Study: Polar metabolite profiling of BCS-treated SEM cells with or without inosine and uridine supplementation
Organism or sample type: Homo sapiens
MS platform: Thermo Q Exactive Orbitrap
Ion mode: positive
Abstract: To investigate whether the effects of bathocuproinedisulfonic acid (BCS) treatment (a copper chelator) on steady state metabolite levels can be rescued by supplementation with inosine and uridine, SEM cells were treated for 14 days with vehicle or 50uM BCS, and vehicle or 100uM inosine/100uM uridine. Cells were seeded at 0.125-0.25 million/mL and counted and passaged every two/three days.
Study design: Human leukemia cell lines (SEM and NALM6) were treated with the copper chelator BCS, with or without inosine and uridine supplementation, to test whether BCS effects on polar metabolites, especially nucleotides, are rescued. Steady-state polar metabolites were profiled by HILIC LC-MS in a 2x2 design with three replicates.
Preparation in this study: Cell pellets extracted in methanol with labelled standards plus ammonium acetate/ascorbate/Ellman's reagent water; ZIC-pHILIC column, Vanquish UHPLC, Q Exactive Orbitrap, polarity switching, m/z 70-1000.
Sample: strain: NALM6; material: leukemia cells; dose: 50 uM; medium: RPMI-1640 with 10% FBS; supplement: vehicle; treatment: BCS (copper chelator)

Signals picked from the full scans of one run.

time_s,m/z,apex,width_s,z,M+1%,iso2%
6,73.716,7.7e4,68,-,-,-
8,338.368,9.0e4,9,-,-,-
8,287.090,9.0e4,15,-,-,-
8,221.096,8.9e4,12,-,-,-
8,156.029,7.1e4,11,-,-,-
9,550.510,9.4e4,97,-,-,-
9,680.433,8.3e4,55,-,-,-
10,344.227,7.5e4,6,-,-,-
12,299.073,1.4e5,42,-,-,-
12,112.076,6.7e4,12,-,-,-
12,258.170,5.4e4,15,-,-,-
13,252.102,1.1e5,19,-,-,-
13,146.165,7.8e4,8,-,-,-
14,752.404,1.1e5,32,-,-,-
14,123.040,8.8e4,94,-,-,-
14,223.217,8.6e4,17,-,-,-
14,238.122,8.3e4,14,-,-,-
14,265.003,6.7e4,8,-,-,-
14,683.416,6.5e4,21,-,-,-
14,125.096,6.1e4,12,-,-,-
15,153.139,7.3e4,9,-,-,-
15,149.132,7.2e4,23,-,-,-
16,195.186,1.6e5,17,-,-,-
16,272.098,1.4e5,24,-,-,-
16,179.064,9.2e4,97,-,-,-
16,341.360,7.0e4,10,-,-,-
16,384.310,6.3e4,29,-,-,-
17,184.112,1.2e5,17,-,-,-
17,138.055,9.2e4,97,-,-,-
17,343.154,6.8e4,32,-,-,-
19,140.082,8.0e4,24,-,-,-
19,151.112,7.0e4,33,-,-,-
20,269.087,1.3e5,10,-,-,-
20,647.400,1.1e5,6,-,-,-
20,367.132,9.6e4,29,-,-,-
20,790.621,5.8e4,6,-,-,-
21,271.095,7.7e5,24,-,-,-
21,588.423,6.1e4,8,-,-,-
22,156.081,2.3e5,20,-,-,-
22,648.518,8.2e4,91,-,-,-
22,619.525,7.6e4,84,-,-,-
23,268.087,7.2e4,15,-,-,-
23,137.071,5.9e4,8,-,-,-
23,90.091,5.6e4,29,-,-,-
23,440.943,5.6e4,12,-,-,-
25,409.311,5.5e4,12,-,-,-
26,246.242,3.8e5,24,-,-,-
26,145.076,2.4e5,19,-,-,-
26,648.506,5.9e4,39,-,-,-
26,277.179,5.5e4,35,-,-,-
27,274.274,1.0e6,25,1,17,-
27,85.076,7.3e5,8,-,-,-
27,330.336,2.5e5,42,1,23,-
27,173.201,7.6e4,39,-,-,-
27,188.176,6.6e4,87,-,-,-
28,343.295,7.5e4,27,-,-,-
28,163.050,5.9e4,25,-,-,-
28,439.382,5.5e4,6,-,-,-
29,247.246,8.2e4,11,-,-,-
31,358.367,4.9e5,76,1,30,-
31,218.211,2.7e5,26,-,-,-
31,244.154,8.0e4,95,-,-,-
31,686.437,6.1e4,30,-,-,-
31,99.055,5.6e4,15,-,-,-
32,290.240,7.6e4,92,-,-,-
32,100.076,6.5e4,81,-,-,-
32,243.206,6.2e4,36,-,-,-
32,244.932,6.2e4,16,-,-,-
32,297.242,5.7e4,18,-,-,-
32,172.116,5.4e4,47,-,-,-
32,141.066,5.3e4,14,-,-,-
33,72.162,9.3e4,99,-,-,-
33,377.325,6.3e4,20,-,-,-
34,272.185,7.3e4,85,-,-,-
34,449.337,6.5e4,45,-,-,-
35,263.081,2.1e5,37,-,-,-
35,240.142,6.4e4,10,-,-,-
37,283.190,5.7e4,39,-,-,-
37,228.159,5.7e4,22,-,-,-
38,85.076,3.7e5,7,-,-,-
38,146.165,7.6e4,61,-,-,-
38,136.076,5.5e4,37,-,-,-
39,403.232,6.1e4,21,-,-,-
39,214.144,5.2e4,10,-,-,-
40,191.164,7.6e4,63,-,-,-
43,117.102,5.7e4,43,-,-,-
44,71.939,9.3e5,8,-,-,-
44,445.978,6.7e4,8,-,-,-
44,285.290,6.5e4,25,-,-,-
44,130.086,6.5e4,11,-,-,-
44,161.132,5.4e4,7,-,-,-
45,619.441,8.0e4,81,-,-,-
46,621.494,5.6e4,16,-,-,-
47,683.417,6.3e4,43,-,-,-
47,784.583,5.4e4,10,-,-,-
48,85.076,3.3e5,8,-,-,-
48,267.195,8.5e4,90,-,-,-
48,326.305,6.4e4,7,-,-,-
48,71.086,5.6e4,41,-,-,-
50,160.097,5.4e4,16,-,-,-
51,484.254,8.8e4,88,-,-,-
51,179.143,6.7e4,26,-,-,-
51,302.244,6.0e4,39,-,-,-
51,197.117,5.7e4,14,-,-,-
51,751.408,5.6e4,47,-,-,-
52,154.050,8.5e4,93,-,-,-
53,370.279,7.7e4,72,-,-,-
53,230.202,6.2e4,14,-,-,-
53,448.363,6.0e4,71,-,-,-
53,253.216,5.6e4,19,-,-,-
53,329.153,5.3e4,13,-,-,-
54,306.300,7.1e4,16,-,-,-
54,223.096,5.8e4,49,-,-,-
54,318.300,5.3e4,29,-,-,-
56,297.242,6.4e4,20,-,-,-
56,245.138,5.6e4,8,-,-,-
56,165.127,5.5e4,30,-,-,-
56,274.164,5.3e4,24,-,-,-
56,278.121,5.2e4,32,-,-,-
57,614.482,8.6e4,87,-,-,-
58,103.087,4.1e5,12,-,-,-
58,101.071,2.4e5,7,-,-,-
58,140.082,1.4e5,16,-,-,-
58,200.184,8.7e4,94,-,-,-
59,437.373,6.0e4,33,-,-,-
59,200.201,5.6e4,7,-,-,-
59,419.236,5.2e4,8,-,-,-
60,184.073,5.5e4,43,-,-,-
60,179.107,5.2e4,18,-,-,-
62,98.071,9.2e5,11,-,-,-
62,122.071,1.3e5,23,-,-,-
62,512.415,7.7e4,84,-,-,-
62,152.071,6.3e4,41,-,-,-
62,173.201,6.3e4,44,-,-,-
62,140.034,5.5e4,11,-,-,-
63,256.175,1.2e5,90,-,-,-
63,158.118,9.1e4,93,-,-,-
63,260.185,7.6e4,78,-,-,-
63,211.097,6.9e4,33,-,-,-
63,240.152,6.4e4,47,-,-,-
63,81.070,6.4e4,44,-,-,-
63,254.121,6.3e4,31,-,-,-
63,171.102,5.9e4,7,-,-,-
64,172.097,6.4e4,33,-,-,-
65,216.159,8.3e4,80,-,-,-
65,299.258,7.3e4,76,-,-,-
65,477.368,6.1e4,19,-,-,-
66,326.305,6.7e4,43,-,-,-
66,162.091,6.3e4,69,-,-,-
66,343.154,6.1e4,32,-,-,-
66,144.138,6.1e4,75,-,-,-
66,313.284,6.0e4,10,-,-,-
66,133.086,5.5e4,18,-,-,-
66,518.256,5.2e4,8,-,-,-
66,198.113,5.2e4,43,-,-,-
68,188.128,9.3e4,76,-,-,-
68,261.121,7.9e4,87,-,-,-
68,150.112,7.2e4,74,-,-,-
68,193.122,6.5e4,43,-,-,-
68,130.086,6.5e4,51,-,-,-
68,196.126,6.2e4,45,-,-,-
69,535.177,7.0e4,12,-,-,-
69,125.096,6.4e4,65,-,-,-
70,319.284,6.3e4,60,-,-,-
71,101.060,7.2e4,90,-,-,-
71,164.067,6.2e4,78,-,-,-
71,151.112,5.9e4,48,-,-,-
71,436.341,5.8e4,7,-,-,-
72,388.254,1.2e5,38,-,-,-
72,432.280,1.1e5,45,-,-,-
72,476.306,8.4e4,65,-,-,-
72,158.081,7.3e4,16,-,-,-
72,163.050,6.9e4,53,-,-,-
72,172.170,6.3e4,20,-,-,-
72,169.134,5.5e4,23,-,-,-
74,278.247,2.7e5,55,1,19,-
74,844.434,8.9e4,90,-,-,-
74,489.361,7.3e4,53,-,-,-
74,439.382,5.7e4,18,-,-,-
75,251.000,6.9e4,86,-,-,-
76,283.175,1.1e5,85,-,-,-
76,520.333,6.0e4,31,-,-,-
76,440.943,5.9e4,43,-,-,-
77,85.076,7.2e5,5,-,-,-
77,98.071,5.4e5,5,-,-,-
77,81.045,1.4e5,71,-,-,-
77,464.373,5.5e4,19,-,-,-
77,136.076,5.1e4,23,-,-,-
78,344.227,1.2e5,71,-,-,-
78,258.170,7.4e4,71,-,-,-
78,377.325,6.6e4,54,-,-,-
78,89.060,6.5e4,44,-,-,-
78,403.232,6.1e4,42,-,-,-
78,169.033,6.1e4,7,-,-,-
78,240.143,6.0e4,25,-,-,-
78,186.112,5.9e4,16,-,-,-
80,269.211,8.8e4,97,-,-,-
80,796.540,6.2e4,68,-,-,-
80,297.242,6.2e4,13,-,-,-
80,376.318,6.1e4,8,-,-,-
80,141.066,5.6e4,11,-,-,-
80,358.201,5.3e4,10,-,-,-
81,295.154,7.1e4,65,-,-,-
81,170.081,6.2e4,10,-,-,-
82,522.252,7.9e4,93,-,-,-
82,355.224,6.4e4,29,-,-,-
82,288.253,5.2e4,24,-,-,-
83,647.502,9.3e4,10,1,56,-
83,752.404,5.4e4,11,-,-,-
84,237.169,8.6e4,80,-,-,-
84,185.117,5.8e4,19,-,-,-
86,71.939,8.3e5,16,-,-,-
86,367.268,6.4e4,19,-,-,-
86,384.310,6.2e4,56,-,-,-
86,416.263,5.9e4,6,-,-,-
86,252.158,5.2e4,27,-,-,-
87,133.079,7.1e4,39,-,-,-
87,184.133,7.0e4,91,-,-,-
87,194.154,5.6e4,18,-,-,-
87,171.102,5.3e4,18,-,-,-
88,518.257,5.3e4,14,-,-,-
89,172.116,6.8e4,23,-,-,-
89,156.081,6.2e4,23,-,-,-
89,229.143,5.7e4,13,-,-,-
90,284.081,6.1e4,8,-,-,-
90,126.103,5.7e4,10,-,-,-
92,85.076,1.1e6,6,-,-,-
92,103.087,3.1e5,7,-,-,-
92,98.071,2.8e5,6,-,-,-
92,119.082,1.5e5,5,-,-,-
92,200.128,7.7e4,84,-,-,-
92,211.133,6.8e4,69,-,-,-
92,128.082,5.5e4,7,-,-,-
93,621.439,9.1e4,87,-,-,-
93,565.566,7.5e4,81,-,-,-
93,658.508,6.7e4,55,-,-,-
93,99.055,5.6e4,56,-,-,-
93,449.337,5.5e4,22,-,-,-
93,211.079,5.5e4,23,-,-,-
93,214.144,5.4e4,16,-,-,-
94,253.216,6.4e4,41,-,-,-
94,137.082,6.3e4,8,-,-,-
94,445.978,5.9e4,10,-,-,-
94,328.175,5.8e4,11,-,-,-
94,147.117,5.6e4,22,-,-,-
95,300.201,1.6e5,84,-,-,-
95,156.102,9.9e4,95,-,-,-
95,533.388,9.0e4,90,-,-,-
95,193.144,8.9e4,86,-,-,-
95,354.248,6.1e4,56,-,-,-
95,202.144,5.3e4,5,-,-,-
95,170.081,5.3e4,8,-,-,-
96,139.112,7.4e4,81,-,-,-
96,255.159,6.5e4,14,-,-,-
96,223.096,6.0e4,16,-,-,-
96,354.227,6.0e4,25,-,-,-
98,228.159,6.0e4,35,-,-,-
98,172.116,5.7e4,6,-,-,-
98,200.201,5.6e4,32,-,-,-
99,280.100,1.2e5,57,-,-,-
99,384.295,1.0e5,95,-,-,-
99,185.027,5.7e4,10,-,-,-
99,297.242,5.5e4,12,-,-,-
100,195.138,7.4e4,72,-,-,-
100,270.115,6.0e4,24,-,-,-
101,88.112,7.9e4,91,-,-,-
101,326.253,7.1e4,66,-,-,-
101,237.164,5.9e4,16,-,-,-
101,123.117,5.8e4,13,-,-,-
102,131.162,1.5e5,76,-,-,-
102,293.195,6.9e4,80,-,-,-
102,240.152,6.4e4,21,-,-,-
103,642.602,1.1e5,25,-,-,-
105,385.273,7.5e5,13,-,-,-
105,837.544,5.8e5,21,-,-,-
105,884.542,5.1e5,12,1,90,-
106,339.289,6.1e5,14,-,-,-
108,902.393,1.0e6,18,-,-,-
108,902.571,1.0e6,21,1,68,-
108,85.076,8.9e5,5,-,-,-
108,789.036,6.4e5,15,-,-,-
108,846.575,5.4e5,8,-,-,-
108,664.114,3.0e5,6,-,-,-
108,841.573,2.8e5,7,-,-,-
109,86.951,8.9e5,5,-,-,-
109,885.366,8.8e5,17,-,-,-
109,882.603,6.2e5,15,2,76,-
109,824.565,5.9e5,10,-,-,-
109,833.063,5.5e5,14,-,-,-
109,849.561,4.6e5,8,-,-,-
109,816.565,4.6e5,10,-,-,-
109,839.080,4.6e5,7,-,-,-
109,898.600,4.1e5,9,2,110,-
109,886.554,4.1e5,10,-,-,-
109,852.594,3.8e5,7,2,92,-
109,629.432,3.6e5,8,-,-,-
109,783.526,3.5e5,6,-,-,-
110,813.543,8.9e5,26,2,68,-
110,676.301,7.7e5,14,-,-,-
110,811.050,7.5e5,6,-,-,-
110,612.736,6.7e5,14,-,-,-
110,824.013,6.6e5,16,-,-,-
110,890.605,5.4e5,8,2,108,-
110,744.509,5.4e5,8,-,-,-
110,858.600,5.1e5,9,-,-,-
110,802.550,4.9e5,8,2,103,-
110,861.093,4.7e5,6,-,-,-
110,896.621,4.1e5,8,-,-,-
112,788.540,1.1e6,23,-,-,-
112,764.995,1.1e6,23,-,-,-
112,797.586,1.1e6,28,-,-,-
112,809.021,1.0e6,23,-,-,-
112,917.582,9.5e5,25,2,98,-
112,583.385,8.3e5,10,-,-,-
112,906.598,8.2e5,24,-,-,-
112,647.084,7.9e5,19,-,-,-
112,625.896,7.8e5,11,-,-,-
112,761.513,7.6e5,22,-,-,-
112,903.397,6.9e5,10,-,-,-
112,769.509,6.8e5,11,2,82,-
112,940.098,6.6e5,10,-,-,-
112,625.518,6.2e5,18,-,-,-
112,617.397,6.0e5,16,-,-,-
112,691.312,5.9e5,10,-,-,-
112,868.590,5.7e5,9,-,-,-
112,661.759,5.7e5,9,-,-,-
112,658.291,5.1e5,8,-,-,-
112,647.753,4.9e5,8,-,-,-
112,838.028,4.8e5,8,-,-,-
113,661.423,1.0e6,22,2,57,-
113,854.570,9.9e5,22,1,60,-
113,888.568,9.6e5,23,-,-,-
113,720.969,9.1e5,24,-,-,-
113,844.046,9.0e5,23,2,69,-
113,780.588,7.1e5,33,-,-,-
113,816.017,6.9e5,24,-,-,-
113,820.619,6.7e5,25,-,-,-
113,827.550,6.4e5,10,-,-,-
113,87.063,6.2e5,30,-,-,-
113,598.061,5.8e5,13,-,-,-
113,747.498,5.6e5,14,-,-,-
113,89.953,5.5e5,18,-,-,-
113,600.394,4.9e5,9,-,-,-
113,805.534,4.8e5,8,2,97,-
113,847.077,4.4e5,15,-,-,-
114,801.498,1.1e6,18,2,83,-
114,84.284,9.8e5,26,-,-,-
114,840.569,9.3e5,23,-,-,-
114,818.510,8.4e5,17,-,-,-
114,704.521,7.7e5,31,-,-,-
114,818.607,7.5e5,17,-,-,-
114,754.535,7.5e5,31,-,-,-
114,449.336,7.5e5,11,-,-,-
114,717.560,7.1e5,28,-,-,-
114,793.555,6.8e5,25,-,-,-
114,750.480,6.6e5,11,-,-,-
114,568.375,6.4e5,23,-,-,-
114,862.534,6.3e5,13,-,-,-
114,823.511,6.1e5,16,-,-,-
114,845.523,6.0e5,10,-,-,-
114,742.571,5.9e5,16,-,-,-
114,876.588,5.7e5,14,-,-,-
114,692.556,5.2e5,9,-,-,-
114,525.670,4.9e5,9,-,-,-
114,87.175,4.9e5,15,-,-,-
114,457.303,4.8e5,8,-,-,-
114,440.285,4.7e5,5,-,-,-
115,490.831,1.1e6,26,-,-,-
115,639.410,1.0e6,23,-,-,-
115,446.303,8.8e5,21,-,-,-
115,583.052,8.5e5,20,-,-,-
115,299.161,7.6e5,14,-,-,-
115,963.627,7.3e5,18,-,-,-
115,470.332,7.0e5,19,-,-,-
115,577.518,5.1e5,17,-,-,-
116,667.442,1.1e6,25,2,57,-
116,426.306,9.5e5,22,-,-,-
116,843.545,9.5e5,20,1,65,-
116,797.621,8.7e5,18,-,-,-
116,734.487,8.6e5,22,-,-,-
116,778.509,7.2e5,29,-,-,-
116,856.583,7.1e5,31,-,-,-
116,578.382,6.8e5,22,-,-,-
116,515.006,6.6e5,10,-,-,-
116,555.354,5.8e5,8,-,-,-
116,569.695,5.8e5,13,-,-,-
116,722.508,5.5e5,11,-,-,-
116,717.485,5.1e5,11,-,-,-
116,822.598,4.7e5,14,-,-,-
116,867.536,4.4e5,8,-,-,-
116,84.396,4.3e5,11,-,-,-
117,779.987,1.0e6,16,-,-,-
117,815.514,1.0e6,21,-,-,-
117,556.368,9.9e5,23,-,-,-
117,711.969,9.5e5,28,-,-,-
117,774.483,9.2e5,19,-,-,-
117,125.000,8.8e5,24,-,-,-
117,730.458,8.6e5,21,-,-,-
117,919.601,8.3e5,26,-,-,-
117,625.394,8.3e5,26,-,-,-
